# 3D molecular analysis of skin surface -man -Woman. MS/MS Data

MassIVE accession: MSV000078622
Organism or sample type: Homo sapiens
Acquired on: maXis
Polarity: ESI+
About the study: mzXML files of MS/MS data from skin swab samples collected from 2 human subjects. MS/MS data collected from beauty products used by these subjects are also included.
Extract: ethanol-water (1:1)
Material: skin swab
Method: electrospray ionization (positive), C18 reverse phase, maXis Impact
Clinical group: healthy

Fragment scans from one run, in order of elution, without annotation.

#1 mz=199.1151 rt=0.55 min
Strong (over 20%): 110.070	113.105	121.067	133.953	134.982	135.082	154.999	158.895	163.105	178.051	178.907	180.107	181.126	182.984	184.138	197.083
Weak (up to 20%): 145.129

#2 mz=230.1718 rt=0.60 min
Strong (over 20%): 80.951	91.076	143.945	151.039	152.050	157.994	166.092	166.117	169.979	170.013	179.976	179.998	180.995	186.990	189.960	190.960	193.925	198.137	209.184	210.868	213.036	228.122	228.239
Weak (up to 20%): 129.124	202.118

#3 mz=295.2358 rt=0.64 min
Strong (over 20%): 293.244
Weak (up to 20%): 101.095	101.115	133.036	158.162	160.134	176.147	178.096	193.955	203.056	205.048	222.099	226.996	229.054	229.202	238.004	240.170	249.085	254.865	255.231	257.241	263.196	277.915	279.243	287.852	293.099	293.123	293.331

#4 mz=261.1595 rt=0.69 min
Strong (over 20%): 103.055	114.054	120.065	120.952	144.918	193.000	197.130	219.020	222.916	225.144	227.155	243.022	243.131	244.144
Weak (up to 20%): 192.961

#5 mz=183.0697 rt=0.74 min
Strong (over 20%): 97.962	98.874	100.987	119.046	121.065	128.991	136.081	141.961	143.120	145.000	146.025	149.061	159.968	161.912	164.044	165.091	181.067	181.086

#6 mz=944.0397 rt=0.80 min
Strong (over 20%): 164.922	229.018	348.858	374.888	472.916	504.893	515.370	521.960	717.612	718.817	756.936	762.525	767.044	779.006	797.713	803.468	807.880	844.405	883.920	927.009

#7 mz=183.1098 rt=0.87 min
Strong (over 20%): 92.872	104.967	111.077	112.957	125.059	125.088	125.982	130.050	135.121	137.083	139.026	140.964	141.961	142.960	143.933	149.100	155.068	156.058	159.918	159.972	164.031	164.991	167.076	167.114	170.062	173.052	181.070	181.172

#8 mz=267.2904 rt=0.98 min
Strong (over 20%): 112.024	134.994	159.966	183.100	188.075	189.130	195.118	205.100	205.122	207.071	207.100	207.131	220.962	223.014	224.884	226.031	227.071	229.217	249.154	250.717	252.241	265.065	265.121

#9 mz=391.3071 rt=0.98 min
Strong (over 20%): 126.949	149.020	167.029	188.072	212.983	221.883	276.953	311.150	341.097	359.272	371.245	389.097	389.215
Weak (up to 20%): 119.066	149.075	234.075	343.265	389.352

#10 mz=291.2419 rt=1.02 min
Strong (over 20%): 140.105	140.917	141.002	141.835	146.087	160.132	161.055	175.203	187.124	199.060	202.138	229.124	241.032	242.235	250.003	271.192	273.214

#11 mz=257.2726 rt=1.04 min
Strong (over 20%): 130.146	136.157	138.063	151.070	163.082	163.150	177.160	187.164	189.059	194.002	211.178	214.004	219.208	220.217	239.031	239.148	241.137	243.171	255.298
Weak (up to 20%): 98.989	225.789

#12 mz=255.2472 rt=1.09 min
Strong (over 20%): 95.082	97.064	105.035	117.091	126.024	143.060	157.122	163.077	185.158	187.976	195.096	198.115	202.087	214.187	216.049	219.020	219.208	237.157	237.219	239.151	247.272	253.168
